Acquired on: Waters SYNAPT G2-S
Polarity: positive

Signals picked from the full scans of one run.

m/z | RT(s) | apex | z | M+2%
752.779 | 750 | 2.2e2 | - | -
156.042 | 750 | 2.1e2 | - | -
167.080 | 755 | 3.9e2 | - | -
165.139 | 755 | 3.3e2 | - | -
130.159 | 755 | 2.6e2 | - | -
631.778 | 755 | 2.4e2 | - | -
255.978 | 755 | 1.8e2 | - | -
153.139 | 755 | 1.5e2 | - | -
377.120 | 758 | 1.1e3 | - | -
333.094 | 758 | 1.1e3 | - | -
421.146 | 758 | 7.9e2 | - | -
354.284 | 758 | 5.4e2 | - | -
467.200 | 758 | 4.5e2 | - | -
382.316 | 758 | 4.4e2 | - | -
165.102 | 758 | 4.4e2 | - | -
157.084 | 758 | 4.3e2 | - | -
402.356 | 758 | 4.2e2 | - | -
347.132 | 758 | 2.8e2 | - | -
166.951 | 758 | 2.6e2 | - | -
204.151 | 758 | 2.1e2 | - | -
132.081 | 758 | 1.5e2 | - | -
483.177 | 763 | 7.9e2 | - | -
193.133 | 763 | 5.0e2 | - | -
194.129 | 763 | 4.8e2 | - | -
499.153 | 763 | 3.8e2 | - | -
240.003 | 763 | 2.9e2 | - | -
621.273 | 763 | 2.9e2 | - | -
345.181 | 763 | 2.1e2 | - | -
273.130 | 763 | 2.1e2 | - | -
207.096 | 763 | 2.1e2 | - | -
402.815 | 763 | 1.9e2 | - | -
182.192 | 763 | 1.7e2 | - | -
573.222 | 763 | 1.7e2 | - | -
122.096 | 766 | 1.2e3 | - | -
175.132 | 766 | 5.3e2 | - | -
430.908 | 766 | 4.3e2 | - | -
103.076 | 766 | 4.0e2 | - | -
845.684 | 766 | 3.6e2 | - | -
167.092 | 766 | 3.1e2 | - | -
156.044 | 766 | 2.6e2 | - | -
179.129 | 766 | 2.4e2 | - | -
366.241 | 766 | 2.0e2 | - | -
303.105 | 770 | 5.2e2 | - | -
362.152 | 770 | 3.7e2 | - | -
400.217 | 770 | 3.3e2 | - | -
192.911 | 770 | 1.8e2 | - | -
187.096 | 774 | 4.9e2 | - | -
151.087 | 774 | 4.3e2 | - | -
173.108 | 774 | 3.1e2 | - | -
700.771 | 774 | 3.0e2 | - | -
121.040 | 774 | 2.8e2 | - | -
127.087 | 774 | 2.7e2 | - | -
126.092 | 774 | 2.6e2 | - | -
297.243 | 774 | 2.3e2 | - | -
313.212 | 774 | 2.3e2 | - | -
262.180 | 774 | 2.1e2 | - | -
311.255 | 778 | 5.5e2 | - | -
354.286 | 778 | 4.5e2 | - | -
141.983 | 778 | 3.4e2 | - | -
259.154 | 778 | 2.7e2 | - | -
479.852 | 778 | 2.4e2 | - | -
338.284 | 778 | 2.3e2 | - | -
231.099 | 778 | 2.2e2 | - | -
378.122 | 778 | 1.7e2 | - | -
123.092 | 782 | 1.5e3 | - | -
381.109 | 782 | 4.9e2 | - | -
161.107 | 782 | 4.3e2 | - | -
208.145 | 782 | 3.7e2 | - | -
353.208 | 782 | 2.9e2 | - | -
138.103 | 786 | 1.3e3 | - | -
289.068 | 786 | 7.3e2 | - | -
191.129 | 786 | 4.7e2 | - | -
224.029 | 786 | 3.8e2 | - | -
166.133 | 786 | 3.7e2 | - | -
291.862 | 786 | 3.5e2 | - | -
172.097 | 786 | 2.4e2 | - | -
162.103 | 791 | 1.0e3 | - | -
107.061 | 791 | 9.4e2 | - | -
139.915 | 791 | 9.3e2 | - | -
271.151 | 791 | 7.0e2 | - | -
426.825 | 791 | 4.1e2 | - | -
355.281 | 791 | 4.0e2 | - | -
168.113 | 791 | 3.9e2 | - | -
403.109 | 794 | 1.7e3 | - | -
110.071 | 794 | 1.1e3 | - | -
360.244 | 794 | 1.0e3 | - | -
290.074 | 794 | 7.9e2 | - | -
355.131 | 794 | 7.5e2 | - | -
259.916 | 794 | 6.6e2 | - | -
249.048 | 794 | 5.7e2 | - | -
819.784 | 794 | 5.7e2 | - | -
465.172 | 794 | 5.7e2 | - | -
123.941 | 794 | 5.0e2 | - | -
505.166 | 794 | 4.4e2 | - | -
714.748 | 794 | 4.2e2 | - | -
138.091 | 794 | 3.4e2 | - | -
698.770 | 798 | 1.2e3 | - | -
494.810 | 798 | 1.1e3 | - | -
630.783 | 798 | 1.1e3 | - | -
264.844 | 798 | 1.1e3 | - | -
342.860 | 798 | 1.0e3 | - | -
479.846 | 798 | 7.9e2 | - | -
112.896 | 798 | 7.7e2 | - | -
740.754 | 798 | 7.0e2 | - | -
178.122 | 798 | 6.9e2 | - | -
845.697 | 798 | 6.8e2 | - | -
562.797 | 798 | 6.8e2 | - | -
684.794 | 798 | 6.5e2 | - | -
386.842 | 798 | 6.5e2 | - | -
455.124 | 798 | 6.5e2 | - | -
439.148 | 798 | 6.1e2 | - | -
468.805 | 798 | 6.0e2 | - | -
108.081 | 798 | 5.9e2 | - | -
180.114 | 798 | 5.3e2 | - | -
154.097 | 798 | 3.6e2 | - | -
297.238 | 798 | 3.5e2 | - | -
758.722 | 798 | 3.3e2 | - | -
125.071 | 802 | 1.2e3 | - | -
134.071 | 802 | 1.1e3 | - | -
206.887 | 802 | 6.6e2 | - | -
216.923 | 802 | 5.8e2 | - | -
133.063 | 806 | 1.2e3 | - | -
213.888 | 811 | 1.6e3 | - | -
109.960 | 811 | 3.3e2 | - | -
160.964 | 814 | 6.6e2 | - | -
105.963 | 814 | 5.1e2 | - | -
230.867 | 814 | 4.7e2 | - | -
202.895 | 814 | 4.5e2 | - | -
260.887 | 814 | 3.8e2 | - | -
181.072 | 814 | 3.6e2 | - | -
270.887 | 814 | 2.8e2 | - | -
114.964 | 819 | 7.8e2 | - | -
258.863 | 819 | 5.9e2 | - | -
347.817 | 819 | 5.5e2 | - | -
185.893 | 819 | 4.0e2 | - | -
297.874 | 819 | 3.6e2 | - | -
112.977 | 819 | 3.3e2 | - | -
131.973 | 819 | 2.3e2 | - | -
201.888 | 822 | 1.4e3 | - | -
124.956 | 822 | 1.3e3 | - | -
279.865 | 822 | 1.2e3 | - | -
357.841 | 822 | 1.0e3 | - | -
258.886 | 822 | 9.0e2 | - | -
217.860 | 822 | 9.0e2 | - | -
115.979 | 822 | 8.3e2 | - | -
186.956 | 822 | 6.0e2 | - | -
156.965 | 822 | 4.8e2 | - | -
375.851 | 822 | 4.2e2 | - | -
220.926 | 822 | 2.6e2 | - | -
128.970 | 822 | 2.6e2 | - | -
261.920 | 822 | 2.5e2 | - | -
307.860 | 826 | 1.7e3 | - | -
247.892 | 826 | 1.6e3 | - | -
145.930 | 826 | 1.4e3 | - | -
111.969 | 826 | 1.2e3 | - | -
392.814 | 826 | 1.2e3 | - | -
276.884 | 826 | 1.1e3 | - | -
411.756 | 826 | 1.1e3 | - | -
234.862 | 826 | 1.1e3 | - | -
246.863 | 826 | 8.8e2 | - | -
100.932 | 826 | 7.8e2 | - | -
139.963 | 826 | 7.8e2 | - | -
219.897 | 826 | 7.8e2 | - | -
136.463 | 826 | 6.9e2 | - | -
196.411 | 826 | 5.5e2 | - | -
188.937 | 826 | 5.3e2 | - | -
176.934 | 826 | 5.3e2 | - | -
124.977 | 826 | 4.4e2 | - | -
233.877 | 826 | 4.4e2 | - | -
293.856 | 826 | 4.4e2 | - | -
260.862 | 826 | 4.3e2 | - | -
173.870 | 826 | 3.7e2 | - | -
216.932 | 826 | 3.4e2 | - | -
408.787 | 826 | 2.9e2 | - | -
234.941 | 826 | 2.8e2 | - | -
248.892 | 826 | 2.5e2 | - | -
229.884 | 826 | 2.5e2 | - | -
191.984 | 826 | 2.3e2 | - | -
157.898 | 826 | 1.8e2 | - | -
334.817 | 826 | 1.5e2 | - | -
303.883 | 830 | 1.3e3 | - | -
135.993 | 830 | 1.2e3 | - | -
172.862 | 830 | 9.6e2 | - | -
197.910 | 830 | 8.2e2 | - | -
425.784 | 830 | 5.6e2 | - | -
396.791 | 830 | 5.5e2 | - | -
348.888 | 830 | 4.2e2 | - | -
240.392 | 830 | 3.8e2 | - | -
115.940 | 830 | 3.7e2 | - | -
402.808 | 830 | 2.8e2 | - | -
373.815 | 830 | 2.4e2 | - | -
202.427 | 830 | 2.2e2 | - | -
305.865 | 830 | 2.2e2 | - | -
196.912 | 834 | 1.7e3 | - | -
101.940 | 834 | 1.2e3 | - | -
218.867 | 834 | 9.0e2 | - | -
193.929 | 834 | 8.1e2 | - | -
367.827 | 834 | 7.3e2 | - | -
322.889 | 834 | 6.3e2 | - | -
453.784 | 834 | 6.3e2 | - | -
177.967 | 834 | 5.3e2 | - | -
166.933 | 834 | 4.5e2 | - | -
150.915 | 834 | 4.5e2 | - | -
157.962 | 834 | 3.5e2 | - | -
255.945 | 834 | 3.4e2 | - | -
408.852 | 834 | 3.2e2 | - | -
221.912 | 834 | 2.8e2 | - | -
231.913 | 834 | 2.7e2 | - | -
295.836 | 834 | 2.4e2 | - | -
189.945 | 834 | 2.3e2 | - | -
192.922 | 839 | 1.1e3 | - | -
197.914 | 839 | 6.1e2 | - | -
177.902 | 839 | 5.6e2 | - | -
192.931 | 839 | 4.7e2 | - | -
130.978 | 839 | 3.4e2 | - | -
238.937 | 839 | 3.2e2 | - | -
313.882 | 839 | 3.1e2 | - | -
153.919 | 839 | 2.6e2 | - | -
191.933 | 842 | 6.7e2 | - | -
270.905 | 842 | 5.5e2 | - | -
183.959 | 842 | 4.4e2 | - | -
210.931 | 842 | 3.3e2 | - | -
224.908 | 842 | 3.0e2 | - | -
445.803 | 842 | 2.1e2 | - | -
367.893 | 842 | 2.0e2 | - | -
193.130 | 842 | 1.9e2 | - | -
178.910 | 847 | 4.2e2 | - | -
285.878 | 847 | 4.0e2 | - | -
211.926 | 847 | 2.7e2 | - | -
207.932 | 847 | 1.9e2 | - | -
177.923 | 847 | 1.6e2 | - | -
451.787 | 847 | 1.3e2 | - | -
287.098 | 850 | 7.5e2 | - | -
197.902 | 850 | 6.8e2 | - | -
250.955 | 850 | 5.9e2 | - | -
222.959 | 850 | 5.8e2 | - | -
210.934 | 850 | 3.9e2 | - | -
102.013 | 853 | 4.2e2 | - | -
149.927 | 853 | 3.5e2 | - | -
188.939 | 853 | 2.8e2 | - | -
386.830 | 853 | 2.1e2 | - | -
177.127 | 853 | 1.7e2 | - | -
247.880 | 853 | 1.4e2 | - | -
269.970 | 853 | 1.4e2 | - | -
131.962 | 858 | 6.2e2 | - | -
197.918 | 858 | 2.7e2 | - | -
288.923 | 858 | 2.5e2 | - | -
389.808 | 858 | 2.3e2 | - | -
193.941 | 858 | 2.1e2 | - | -
202.961 | 858 | 2.1e2 | - | -
181.413 | 862 | 2.5e2 | - | -
264.931 | 862 | 2.4e2 | - | -
194.953 | 862 | 2.2e2 | - | -
220.937 | 862 | 2.1e2 | - | -
387.821 | 862 | 1.3e2 | - | -
248.960 | 866 | 2.5e2 | - | -
228.895 | 866 | 1.9e2 | - | -
330.843 | 866 | 1.8e2 | - | -
183.955 | 866 | 1.7e2 | - | -
207.941 | 866 | 1.5e2 | - | -
425.831 | 870 | 1.4e2 | - | -
263.902 | 874 | 4.1e2 | - | -
313.880 | 878 | 1.9e2 | - | -
270.908 | 881 | 5.1e2 | - | -
